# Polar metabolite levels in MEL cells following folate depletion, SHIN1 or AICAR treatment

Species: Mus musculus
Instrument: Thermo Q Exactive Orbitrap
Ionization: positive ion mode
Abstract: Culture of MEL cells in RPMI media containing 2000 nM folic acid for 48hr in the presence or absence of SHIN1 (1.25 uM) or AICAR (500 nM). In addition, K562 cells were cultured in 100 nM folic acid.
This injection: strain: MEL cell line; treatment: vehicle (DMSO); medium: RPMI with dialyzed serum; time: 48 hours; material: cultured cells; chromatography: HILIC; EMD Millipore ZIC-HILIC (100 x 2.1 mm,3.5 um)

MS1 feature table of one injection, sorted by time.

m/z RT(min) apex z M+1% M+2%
411.067 10.53 3.4e5 1 21 -
136.062 10.55 1.3e6 - - -
234.077 10.55 1.0e6 - - -
257.234 10.55 7.7e5 - - -
137.046 10.55 3.7e5 - - -
193.082 10.55 3.6e5 - - -
232.141 10.55 2.9e5 - - -
169.134 10.55 2.5e5 - - -
227.067 10.55 2.3e5 - - -
132.066 10.63 9.5e5 - - -
265.103 10.63 5.9e5 - - -
278.087 10.63 5.6e5 1 10 -
204.051 10.63 3.6e5 - - -
365.070 10.63 2.2e5 - - -
260.197 10.65 7.2e5 1 13 -
262.104 10.67 7.7e5 - - -
221.077 10.67 6.9e5 - - -
222.983 10.67 4.6e5 - - -
400.146 10.67 3.5e5 1 15 -
268.104 10.67 3.2e5 - - -
422.977 10.67 2.5e5 1 7 -
186.040 10.67 2.4e5 - - -
319.161 10.67 2.2e5 1 27 -
292.103 10.69 4.3e5 1 6 -
338.077 10.71 1.6e6 1 9 -
349.075 10.71 7.5e5 1 8 -
243.027 10.71 4.6e5 - - -
215.049 10.71 2.6e5 - - -
207.062 10.71 2.4e5 - - -
263.088 10.71 2.4e5 - - -
187.035 10.75 1.7e6 1 6 -
149.056 10.75 1.3e6 - - -
344.119 10.75 8.0e5 1 14 -
150.998 10.75 6.0e5 - - -
177.051 10.75 5.5e5 - - -
257.077 10.75 5.0e5 1 11 -
248.088 10.75 3.9e5 - - -
244.045 10.75 3.9e5 - - -
169.025 10.75 3.4e5 - - -
264.071 10.75 3.2e5 - - -
283.019 10.75 3.1e5 - - -
236.077 10.75 3.1e5 - - -
260.077 10.75 3.0e5 - - -
231.062 10.75 2.9e5 - - -
143.045 10.75 2.7e5 - - -
201.040 10.75 2.6e5 - - -
294.082 10.76 1.4e6 1 10 -
472.167 10.78 7.9e5 1 18 -
333.086 10.78 6.2e5 - - -
223.075 10.78 5.1e5 - - -
254.087 10.78 4.9e5 - - -
174.040 10.78 4.1e5 - - -
292.067 10.78 3.8e5 - - -
357.056 10.78 3.2e5 - - -
173.056 10.78 3.2e5 - - -
154.045 10.78 3.1e5 - - -
616.166 10.78 2.5e5 - - -
316.065 10.78 2.4e5 - - -
310.077 10.78 2.1e5 - - -
226.180 10.82 5.1e5 - - -
245.077 10.82 4.2e5 - - -
216.975 10.82 2.6e5 - - -
427.107 10.82 2.2e5 - - -
418.060 10.84 1.1e6 1 16 2
266.087 10.84 3.8e5 - - -
360.056 10.84 2.3e5 - - -
339.097 10.86 1.5e6 1 14 -
285.072 10.86 9.0e5 1 13 -
198.098 10.86 6.1e5 - - -
309.095 10.86 5.2e5 - - -
210.076 10.86 4.7e5 - - -
194.118 10.86 3.4e5 - - -
378.067 10.86 3.2e5 1 16 -
244.079 10.86 3.2e5 - - -
185.056 10.86 2.3e5 - - -
185.092 10.90 6.8e5 - - -
172.024 10.90 3.0e5 - - -
172.116 10.90 2.7e5 - - -
345.043 10.92 5.9e5 - - -
489.086 10.92 3.5e5 1 27 -
252.993 10.94 6.9e5 - - -
274.056 10.94 5.3e5 1 8 -
313.030 10.94 4.4e5 1 13 -
482.998 10.94 2.6e5 - - -
259.045 10.94 2.5e5 - - -
348.057 10.96 2.9e5 - - -
205.082 10.97 8.4e5 - - -
228.051 10.97 7.2e5 - - -
320.098 10.97 6.6e5 - - -
276.072 10.97 6.6e5 1 12 -
282.082 10.97 4.7e5 1 4 27
321.093 10.97 4.3e5 - - -
307.077 10.97 3.7e5 - - -
380.112 10.97 3.7e5 1 24 -
203.067 10.97 3.5e5 - - -
746.100 10.97 3.2e5 - - -
330.093 10.97 2.7e5 1 6 -
336.104 10.97 2.6e5 - - -
306.083 10.97 2.4e5 - - -
344.083 10.97 2.4e5 - - -
